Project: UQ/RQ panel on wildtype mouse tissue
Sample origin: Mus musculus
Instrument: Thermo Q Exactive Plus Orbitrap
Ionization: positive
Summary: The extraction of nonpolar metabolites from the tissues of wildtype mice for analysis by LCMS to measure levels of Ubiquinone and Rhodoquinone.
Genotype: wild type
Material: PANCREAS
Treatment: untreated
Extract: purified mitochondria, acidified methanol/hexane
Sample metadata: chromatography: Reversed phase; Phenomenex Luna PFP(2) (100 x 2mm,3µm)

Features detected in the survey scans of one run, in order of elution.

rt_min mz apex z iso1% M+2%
4.83 698.601 4.2e4 - - -
4.83 688.509 3.6e4 - - -
4.83 614.480 2.7e4 - - -
4.83 807.729 2.5e4 - - -
4.83 854.586 2.4e4 - - -
4.84 700.551 6.5e4 - - -
4.84 848.737 6.4e4 1 52 -
4.84 764.714 4.3e4 - - -
4.84 856.684 3.9e4 - - -
4.84 858.671 3.7e4 - - -
4.84 740.640 3.4e4 - - -
4.84 808.724 3.1e4 - - -
4.84 688.624 2.9e4 - - -
4.84 738.658 2.8e4 - - -
4.85 760.583 7.1e4 - - -
4.85 714.493 6.1e4 - - -
4.85 713.487 6.1e4 - - -
4.85 624.607 5.6e4 1 46 -
4.85 712.491 4.9e4 - - -
4.85 872.683 4.7e4 1 56 -
4.85 873.673 3.4e4 - - -
4.85 708.632 3.4e4 - - -
4.85 710.655 3.4e4 - - -
4.85 741.635 3.2e4 - - -
4.85 869.720 3.1e4 - - -
4.85 913.727 3.0e4 - - -
4.85 680.609 2.8e4 - - -
4.85 787.603 2.7e4 - - -
4.85 626.592 2.6e4 - - -
4.85 715.623 2.6e4 - - -
4.85 947.752 2.5e4 - - -
4.86 615.566 8.1e4 - - -
4.86 744.567 5.7e4 - - -
4.86 950.683 5.5e4 - - -
4.86 653.505 4.9e4 1 62 -
4.86 774.444 4.9e4 - - -
4.86 632.631 4.8e4 1 27 -
4.86 847.618 4.5e4 - - -
4.86 621.434 4.5e4 1 33 -
4.86 927.728 4.3e4 - - -
4.86 920.682 4.0e4 - - -
4.86 764.539 3.3e4 - - -
4.86 660.491 3.3e4 - - -
4.86 929.729 3.3e4 - - -
4.86 902.699 3.0e4 1 54 -
4.86 896.731 2.8e4 - - -
4.86 974.779 2.6e4 - - -
4.86 855.707 2.2e4 - - -
4.86 937.753 2.2e4 - - -
4.87 836.572 8.1e4 - - -
4.87 842.677 7.2e4 - - -
4.87 771.558 6.3e4 - - -
4.87 730.671 5.1e4 - - -
4.87 846.641 3.9e4 - - -
4.87 893.690 3.7e4 - - -
4.87 640.604 3.7e4 - - -
4.87 879.588 3.4e4 - - -
4.87 897.745 3.2e4 - - -
4.87 865.601 3.2e4 - - -
4.87 659.470 2.7e4 - - -
4.87 731.656 2.3e4 - - -
4.88 795.610 4.8e4 - - -
4.88 663.221 4.7e4 1 51 -
4.88 847.625 4.5e4 - - -
4.88 665.642 2.7e4 - - -
4.88 777.577 2.6e4 - - -
4.88 734.557 2.3e4 - - -
4.88 762.691 2.3e4 - - -
4.88 689.511 2.2e4 - - -
4.89 630.457 4.2e4 1 33 -
4.89 768.540 3.3e4 - - -
4.89 663.268 3.1e4 - - -
4.89 767.514 2.6e4 - - -
4.90 865.617 4.3e4 - - -
4.90 712.614 3.9e4 - - -
4.90 717.554 3.6e4 - - -
4.90 866.609 3.2e4 - - -
4.90 804.713 3.1e4 1 66 -
4.90 699.598 3.1e4 - - -
4.90 924.623 3.1e4 - - -
4.90 758.579 2.6e4 - - -
4.90 601.459 2.4e4 - - -
4.91 794.606 7.4e4 - - -
4.91 848.620 2.9e4 - - -
4.92 682.617 4.7e4 1 54 -
4.92 745.549 2.4e4 - - -
4.92 987.763 2.2e4 - - -
4.94 813.638 5.6e4 1 79 -
4.94 817.471 5.5e4 - - -
4.94 621.449 4.7e4 - - -
4.94 835.596 4.6e4 - - -
4.94 986.783 3.3e4 1 59 -
4.94 635.469 2.9e4 - - -
4.94 897.729 2.9e4 - - -
4.94 886.724 2.4e4 - - -
4.94 713.448 2.3e4 - - -
4.94 926.762 2.3e4 - - -
4.95 763.585 6.7e4 - - -
4.95 686.641 5.8e4 - - -
4.95 605.529 4.3e4 - - -
